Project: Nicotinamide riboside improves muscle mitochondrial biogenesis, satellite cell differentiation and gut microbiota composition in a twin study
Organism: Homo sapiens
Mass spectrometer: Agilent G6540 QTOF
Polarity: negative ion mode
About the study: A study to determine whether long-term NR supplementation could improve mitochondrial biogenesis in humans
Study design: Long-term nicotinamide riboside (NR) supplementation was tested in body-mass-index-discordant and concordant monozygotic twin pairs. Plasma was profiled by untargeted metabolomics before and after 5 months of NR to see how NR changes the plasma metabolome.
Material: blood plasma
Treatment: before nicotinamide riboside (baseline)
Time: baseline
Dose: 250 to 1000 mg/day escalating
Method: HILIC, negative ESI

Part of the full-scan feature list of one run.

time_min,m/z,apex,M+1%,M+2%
6.72,594.998,1.1e3,-,-
6.73,634.998,1.3e3,-,-
6.73,364.992,1.2e3,-,-
6.73,597.002,1.1e3,-,-
6.73,664.999,1.0e3,-,-
6.74,422.968,1.8e3,32,-
6.74,374.990,1.7e3,-,-
6.74,306.996,1.5e3,-,-
6.74,566.994,1.1e3,-,-
6.75,605.000,1.1e3,-,-
6.75,582.992,1.1e3,-,-
6.76,504.990,1.3e3,-,-
6.76,262.996,1.3e3,-,-
6.76,564.998,1.1e3,-,-
6.76,586.999,1.1e3,-,-
6.76,573.002,1.1e3,-,-
6.77,228.993,1.4e3,-,-
6.77,498.998,1.2e3,-,-
6.77,396.991,1.2e3,-,-
6.78,400.992,1.6e3,-,-
6.78,388.997,1.3e3,-,-
6.78,394.990,1.2e3,-,-
6.78,384.995,1.1e3,-,-
6.78,744.999,1.1e3,-,-
6.79,434.993,1.4e3,-,-
6.79,306.993,1.2e3,-,-
6.79,660.999,1.1e3,-,-
6.81,366.991,1.3e3,-,-
6.81,614.998,1.2e3,-,-
6.81,538.997,1.2e3,-,-
6.81,404.994,1.1e3,-,-
6.81,524.994,1.1e3,-,-
6.81,556.999,1.1e3,-,-
6.81,296.998,1.0e3,-,-
6.81,250.992,1.0e3,-,-
6.81,410.996,1.0e3,-,-
6.82,468.991,1.3e3,-,-
6.82,600.997,1.2e3,-,-
6.82,352.995,1.2e3,-,-
6.83,554.998,1.3e3,-,-
6.83,430.992,1.2e3,-,-
6.83,490.991,1.2e3,-,-
6.83,528.995,1.1e3,-,-
6.83,334.991,1.1e3,-,-
6.83,496.996,1.0e3,-,-
6.84,414.998,1.4e3,-,-
6.84,300.993,1.4e3,-,-
6.84,372.996,1.3e3,-,-
6.84,464.998,1.2e3,-,-
6.84,540.994,1.2e3,-,-
6.84,572.993,1.1e3,-,-
6.84,537.003,1.1e3,-,-
6.84,512.997,1.1e3,-,-
6.84,651.003,1.0e3,-,-
6.85,396.992,1.5e3,-,-
6.86,440.994,1.5e3,-,-
6.86,334.992,1.2e3,-,-
6.86,348.991,1.0e3,-,-
6.87,418.991,1.3e3,-,-
6.87,634.996,1.2e3,-,-
6.87,546.998,1.1e3,-,-
6.88,302.990,1.3e3,-,-
6.88,616.997,1.1e3,-,-
6.88,602.998,1.1e3,-,-
6.88,444.994,1.1e3,-,-
6.88,755.000,1.0e3,-,-
6.89,470.991,1.2e3,-,-
6.89,480.996,1.1e3,-,-
6.90,472.997,1.4e3,-,-
6.90,246.989,1.2e3,-,-
6.90,384.993,1.1e3,-,-
6.91,482.994,1.3e3,-,-
6.91,476.989,1.2e3,-,-
6.91,332.999,1.1e3,-,-
6.91,484.993,1.1e3,-,-
6.91,578.997,1.1e3,-,-
6.91,378.994,1.0e3,-,-
6.92,394.992,1.3e3,-,-
6.92,486.996,1.2e3,-,-
6.92,422.987,1.2e3,-,-
6.92,490.990,1.2e3,-,-
6.92,622.997,1.1e3,-,-
6.92,597.003,1.1e3,-,-
6.93,268.986,1.6e3,-,-
6.93,262.994,1.2e3,-,-
6.93,437.000,1.1e3,-,-
6.93,258.995,1.1e3,-,-
6.93,560.999,1.1e3,-,-
6.94,268.055,1.4e3,-,-
6.94,492.992,1.1e3,-,-
6.94,534.996,1.0e3,-,-
6.95,314.992,1.6e3,-,-
6.95,504.998,1.5e3,-,-
6.95,406.998,1.3e3,-,-
6.95,474.995,1.3e3,-,-
6.96,582.997,1.5e3,-,-
6.96,340.991,1.2e3,-,-
6.96,470.996,1.2e3,-,-
6.96,508.995,1.2e3,-,-
6.96,570.996,1.0e3,-,-
6.96,695.000,1.0e3,-,-
6.97,555.002,1.2e3,-,-
6.97,354.994,1.2e3,-,-
6.97,680.996,1.1e3,-,-
6.97,629.003,1.1e3,-,-
6.97,580.999,1.1e3,-,-
6.97,449.000,1.1e3,-,-
6.97,563.000,1.1e3,-,-
6.97,630.997,1.0e3,-,-
6.98,344.992,1.3e3,-,-
6.98,292.988,1.2e3,-,-
6.99,340.997,1.4e3,-,-
6.99,676.999,1.2e3,-,-
6.99,558.999,1.1e3,-,-
6.99,729.001,1.1e3,-,-
7.00,256.987,1.3e3,-,-
7.00,532.996,1.2e3,-,-
7.01,294.988,1.7e3,-,-
7.01,438.995,1.2e3,-,-
7.01,657.000,1.1e3,-,-
7.02,226.994,1.3e3,-,-
7.02,540.995,1.2e3,-,-
7.02,230.987,1.1e3,-,-
7.02,518.990,1.1e3,-,-
7.02,442.988,1.0e3,-,-
7.02,412.995,1.0e3,-,-
7.03,316.991,1.1e3,-,-
7.03,446.999,1.0e3,-,-
7.03,538.996,1.0e3,-,-
7.04,226.991,1.2e3,-,-
7.04,396.994,1.1e3,-,-
7.05,362.991,1.2e3,-,-
7.05,422.996,1.1e3,-,-
7.05,487.001,1.1e3,-,-
7.06,370.994,1.3e3,-,-
7.06,406.994,1.1e3,-,-
7.06,637.004,1.1e3,-,-
7.06,306.998,1.1e3,-,-
7.07,308.997,1.7e3,-,-
7.07,432.996,1.5e3,-,-
7.07,510.999,1.2e3,-,-
7.07,258.998,1.1e3,-,-
7.08,498.995,1.3e3,-,-
7.08,420.998,1.2e3,-,-
7.08,372.992,1.1e3,-,-
7.08,607.001,1.1e3,-,-
7.08,688.998,1.0e3,-,-
7.09,274.989,1.1e3,-,-
7.09,514.998,1.1e3,-,-
7.10,294.985,1.4e3,-,-
7.10,536.995,1.2e3,-,-
7.10,456.992,1.2e3,-,-
7.10,248.962,1.2e3,-,-
7.10,567.000,1.1e3,-,-
7.10,654.997,1.1e3,-,-
7.11,378.995,1.1e3,-,-
7.11,809.003,1.1e3,-,-
7.11,414.997,1.0e3,-,-
7.12,652.999,1.1e3,-,-
7.13,352.990,1.1e3,-,-
7.14,466.997,1.4e3,-,-
7.14,533.001,1.1e3,-,-
7.14,444.990,1.0e3,-,-
7.15,230.988,1.1e3,-,-
7.15,548.998,1.1e3,-,-
7.15,484.999,1.0e3,-,-
7.16,256.990,1.2e3,-,-
7.16,476.992,1.1e3,-,-
7.16,765.003,1.1e3,-,-
7.17,542.996,1.1e3,-,-
7.18,354.993,1.4e3,-,-
7.18,314.994,1.1e3,-,-
7.18,633.000,1.1e3,-,-
7.18,428.995,1.1e3,-,-
7.18,682.997,1.0e3,-,-
7.19,386.990,1.3e3,-,-
7.19,280.986,1.1e3,-,-
7.19,302.989,1.1e3,-,-
7.19,590.996,1.0e3,-,-
7.20,468.993,1.3e3,-,-
7.20,482.997,1.2e3,-,-
7.20,562.993,1.2e3,-,-
7.20,554.995,1.1e3,-,-
7.20,520.997,1.1e3,-,-
7.20,346.992,1.1e3,-,-
7.20,705.001,1.1e3,-,-
7.20,296.995,1.0e3,-,-
7.21,388.996,1.4e3,-,-
7.21,322.997,1.2e3,-,-
7.22,342.991,1.2e3,-,-
7.22,544.994,1.1e3,-,-
7.22,240.991,1.0e3,-,-
7.23,516.996,1.3e3,-,-
7.23,422.993,1.2e3,-,-
7.23,518.996,1.2e3,-,-
7.23,437.000,1.1e3,-,-
7.23,616.992,1.1e3,-,-
7.23,620.996,1.0e3,-,-
7.24,456.994,1.2e3,-,-
7.25,294.986,1.4e3,-,-
7.25,450.992,1.3e3,-,-
7.25,614.998,1.1e3,-,-
7.25,602.996,1.1e3,-,-
7.26,354.990,1.3e3,-,-
7.26,566.997,1.1e3,-,-
7.26,577.004,1.1e3,-,-
7.27,448.994,1.2e3,-,-
7.27,352.991,1.2e3,-,-
7.27,446.993,1.1e3,-,-
7.27,248.963,1.1e3,-,-
7.27,612.999,1.1e3,-,-
7.27,298.996,1.1e3,-,-
7.27,262.993,1.1e3,-,-
7.27,417.000,1.1e3,-,-
7.28,340.997,1.2e3,-,-
7.28,388.991,1.1e3,-,-
7.28,530.998,1.1e3,-,-
7.29,344.987,1.2e3,-,-
7.29,430.997,1.2e3,-,-
7.29,632.995,1.1e3,-,-
7.29,719.003,1.0e3,-,-
7.29,410.991,1.0e3,-,-
7.30,314.990,1.5e3,-,-
7.30,402.999,1.1e3,-,-
7.30,392.989,1.1e3,-,-
7.31,423.001,1.4e3,-,-
7.31,522.997,1.3e3,-,-
7.31,400.991,1.2e3,-,-
7.31,662.998,1.2e3,-,-
7.32,748.999,1.2e3,-,-
7.32,432.991,1.2e3,-,-
7.32,628.999,1.1e3,-,-
7.32,586.994,1.1e3,-,-
7.32,514.995,1.0e3,-,-
7.34,598.999,1.4e3,-,-
7.34,384.988,1.2e3,-,-
7.34,536.999,1.2e3,-,-
7.34,334.995,1.2e3,-,-
7.34,386.996,1.0e3,-,-
7.37,604.997,1.1e3,-,-
7.38,344.992,1.2e3,-,-
7.38,574.998,1.1e3,-,-
7.38,506.995,1.1e3,-,-
7.39,368.992,1.5e3,-,-
7.39,434.994,1.3e3,-,-
7.39,388.995,1.3e3,-,-
7.39,725.007,1.1e3,-,-
7.40,583.000,1.1e3,-,-
7.40,486.995,1.1e3,-,-
7.40,542.999,1.1e3,-,-
7.41,452.996,1.2e3,-,-
7.41,454.996,1.2e3,-,-
7.41,512.993,1.1e3,-,-
7.42,436.993,1.4e3,-,-
7.42,458.992,1.3e3,-,-
7.42,450.995,1.2e3,-,-
7.42,370.996,1.0e3,-,-
7.42,564.995,1.0e3,-,-
7.43,464.997,1.4e3,-,-
7.43,400.991,1.3e3,-,-
7.43,558.996,1.1e3,-,-
7.43,286.992,1.0e3,-,-
7.44,336.994,1.5e3,-,-
7.45,376.993,1.4e3,-,-
7.45,314.992,1.2e3,-,-
7.46,318.987,1.6e3,-,-
7.46,484.994,1.3e3,-,-
7.46,537.003,1.3e3,-,-
7.46,438.992,1.2e3,-,-
7.46,550.997,1.2e3,-,-
7.46,572.996,1.1e3,-,-
7.47,294.984,1.5e3,-,-
7.47,418.994,1.4e3,-,-
7.47,590.996,1.1e3,-,-
7.47,615.001,1.1e3,-,-
7.48,500.992,1.2e3,-,-
7.49,448.995,1.2e3,-,-
7.49,610.999,1.1e3,-,-
7.49,366.992,1.1e3,-,-
7.49,402.996,1.0e3,-,-
7.49,731.002,1.0e3,-,-
7.49,744.995,1.0e3,-,-
7.50,408.996,1.3e3,-,-
7.50,554.997,1.3e3,-,-
7.50,268.986,1.2e3,-,-
7.50,482.993,1.1e3,-,-
7.50,344.990,1.1e3,-,-
7.50,250.995,1.1e3,-,-
7.50,724.999,1.0e3,-,-
7.51,422.994,1.3e3,-,-
7.51,334.996,1.1e3,-,-
7.51,372.991,1.1e3,-,-
7.52,356.993,1.6e3,-,-
7.52,354.996,1.4e3,-,-
7.52,504.999,1.3e3,-,-
7.52,428.992,1.1e3,-,-
7.52,256.990,1.0e3,-,-
7.53,536.997,1.1e3,-,-
7.53,460.993,1.0e3,-,-
7.54,92.007,1.3e3,-,-
7.54,394.989,1.2e3,-,-
7.55,134.865,1.3e3,-,-
7.56,246.961,1.2e3,-,-
7.57,244.987,1.4e3,-,-
7.58,162.840,1.3e3,-,-
7.59,160.842,1.5e3,-,-
7.60,392.991,1.2e3,-,-
7.60,482.994,1.1e3,-,-
7.61,240.992,1.3e3,-,-
7.62,582.993,1.2e3,-,-
7.62,474.991,1.1e3,-,-
7.62,798.998,1.0e3,-,-
7.63,396.994,1.3e3,-,-
7.64,408.992,1.4e3,-,-
7.64,488.994,1.3e3,-,-
7.65,368.989,1.8e3,-,-
7.65,314.991,1.4e3,-,-
7.65,338.992,1.2e3,-,-
7.65,695.002,1.0e3,-,-
7.66,406.994,1.4e3,-,-
7.66,533.002,1.2e3,-,-
7.66,520.999,1.2e3,-,-
7.66,231.931,1.1e3,-,-
7.66,697.001,1.1e3,-,-
7.66,717.000,1.1e3,-,-
7.66,654.998,1.1e3,-,-
7.66,316.989,1.1e3,-,-
7.66,608.997,1.0e3,-,-
7.67,370.996,1.3e3,-,-
7.67,416.994,1.3e3,-,-
7.67,687.000,1.1e3,-,-
7.67,540.989,1.1e3,-,-
7.68,324.992,1.4e3,-,-
7.68,446.995,1.0e3,-,-
7.69,468.994,1.3e3,-,-
7.69,582.999,1.1e3,-,-
7.69,544.997,1.0e3,-,-
7.70,504.994,1.2e3,-,-
7.70,484.995,1.1e3,-,-
7.71,332.994,1.4e3,-,-
7.71,418.988,1.3e3,-,-
7.71,398.994,1.2e3,-,-
7.71,502.995,1.1e3,-,-
7.72,372.999,1.2e3,-,-
7.72,648.998,1.1e3,-,-
7.72,617.002,1.1e3,-,-
7.72,520.991,1.1e3,-,-
7.73,490.994,1.3e3,-,-
7.73,755.002,1.1e3,-,-
7.74,318.988,1.5e3,-,-
7.75,515.001,1.3e3,-,-
7.75,600.994,1.1e3,-,-
7.75,296.997,1.1e3,-,-
7.75,580.999,1.1e3,-,-
7.76,350.992,1.5e3,-,-
7.76,586.999,1.2e3,-,-
7.76,404.995,1.2e3,-,-
7.76,334.993,1.1e3,-,-
7.76,492.997,1.1e3,-,-
7.76,691.000,1.0e3,-,-
7.76,262.991,1.0e3,-,-
7.76,621.000,1.0e3,-,-
7.77,322.992,1.2e3,-,-
7.78,420.996,1.3e3,-,-
7.78,613.003,1.1e3,-,-
7.78,510.996,1.1e3,-,-
7.79,504.997,1.1e3,-,-
7.80,276.992,1.6e3,-,-
7.80,376.989,1.5e3,-,-
7.80,540.997,1.2e3,-,-
7.80,550.997,1.1e3,-,-
7.81,336.993,1.3e3,-,-
7.81,486.995,1.2e3,-,-
7.81,546.997,1.1e3,-,-
7.81,468.997,1.1e3,-,-
7.81,552.996,1.0e3,-,-
7.81,480.995,1.0e3,-,-
7.82,300.994,1.5e3,-,-
7.82,342.988,1.1e3,-,-
7.82,572.995,1.1e3,-,-
7.82,596.993,1.1e3,-,-
7.83,306.993,1.3e3,-,-
7.83,226.994,1.1e3,-,-
7.83,240.993,1.1e3,-,-
7.83,538.995,1.0e3,-,-
7.84,615.000,1.1e3,-,-
7.84,596.999,1.1e3,-,-
7.85,374.991,1.6e3,-,-
7.85,462.995,1.0e3,-,-
7.86,384.993,1.6e3,-,-
7.86,482.996,1.2e3,-,-
7.86,444.995,1.1e3,-,-
7.86,344.990,1.1e3,-,-
7.87,338.989,1.4e3,-,-
7.87,440.995,1.3e3,-,-
7.87,619.001,1.3e3,-,-
7.87,398.994,1.1e3,-,-
7.87,364.995,1.1e3,-,-
7.87,354.998,1.1e3,-,-
7.88,256.987,1.1e3,-,-
